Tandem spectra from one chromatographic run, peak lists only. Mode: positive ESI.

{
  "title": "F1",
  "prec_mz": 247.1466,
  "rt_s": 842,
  "mz_values": [58.9824,60.0543,95.0513,107.0530,124.0768,125.0716,148.0754,148.0995,149.0829,165.1019,166.0992,178.0896,189.0981,245.2146],
  "intensity_values": [79,70,94,185,1000,102,314,107,158,277,84,77,82,92]
}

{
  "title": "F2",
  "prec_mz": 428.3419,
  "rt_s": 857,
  "mz_values": [121.0933,150.0852,158.9459,165.0846,176.0512,179.1265,190.8774,303.7035,314.8153,325.1941,383.1883,426.3340,426.3750,428.3434],
  "intensity_values": [132,103,192,107,109,113,109,125,111,103,103,140,122,1000]
}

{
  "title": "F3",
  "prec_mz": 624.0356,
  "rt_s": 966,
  "mz_values": [82.0145,289.9381,291.9378,393.9721,413.9808,415.9606,475.9924,477.9881,540.0030,541.0073,558.0169,601.7097,622.0322,624.0358],
  "intensity_values": [36,71,54,49,49,49,68,43,136,41,61,38,1000,48]
}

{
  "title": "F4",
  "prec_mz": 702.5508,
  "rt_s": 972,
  "mz_values": [121.1025,158.9645,159.9678,184.0755,226.9528,279.2709,280.2774,313.2761,339.2929,339.3396,340.2957,364.2690,390.2778,561.5330],
  "intensity_values": [72,330,72,85,568,121,70,153,1000,93,164,128,84,128]
}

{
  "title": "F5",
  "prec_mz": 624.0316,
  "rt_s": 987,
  "mz_values": [393.9706,415.9710,455.9860,475.9929,477.9897,540.0035,541.0072,558.0142,622.0292,624.0313],
  "intensity_values": [35,23,32,27,46,154,22,32,1000,35]
}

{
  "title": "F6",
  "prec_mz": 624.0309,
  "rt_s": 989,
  "mz_values": [331.9539,393.9687,413.9737,415.9729,455.9872,475.9927,477.9881,540.0052,541.0089,558.0148,622.0290,624.0328],
  "intensity_values": [23,41,31,20,26,38,61,129,23,48,1000,30]
}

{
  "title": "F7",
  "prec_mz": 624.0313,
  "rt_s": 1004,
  "mz_values": [393.9687,455.9856,475.9908,477.9879,540.0041,558.0152,622.0290,624.0316],
  "intensity_values": [32,25,29,50,112,43,1000,26]
}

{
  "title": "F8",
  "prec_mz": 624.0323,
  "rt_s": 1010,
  "mz_values": [393.9693,413.9747,415.9700,455.9862,475.9920,477.9881,540.0049,558.0139,622.0284,624.0317],
  "intensity_values": [42,20,22,27,32,53,142,42,1000,22]
}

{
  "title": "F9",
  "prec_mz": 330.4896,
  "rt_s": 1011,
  "mz_values": [172.8624,190.8702,191.8743,200.8624,202.8738,208.8813,209.8839,219.8964,225.8527,226.8926,236.8777,246.8633,264.8692,286.8534],
  "intensity_values": [475,1000,136,306,233,482,277,151,138,272,334,222,139,182]
}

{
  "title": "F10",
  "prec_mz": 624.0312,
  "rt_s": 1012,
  "mz_values": [393.9695,455.9846,475.9929,477.9868,540.0045,558.0150,622.0286,624.0316],
  "intensity_values": [31,32,29,40,114,45,1000,21]
}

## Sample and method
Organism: Homo sapiens
Mass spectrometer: maXis
Preparation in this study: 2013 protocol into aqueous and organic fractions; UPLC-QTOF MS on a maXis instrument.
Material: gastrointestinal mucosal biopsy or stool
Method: aqueous extract, maXis
Project: Human dataset
Accession: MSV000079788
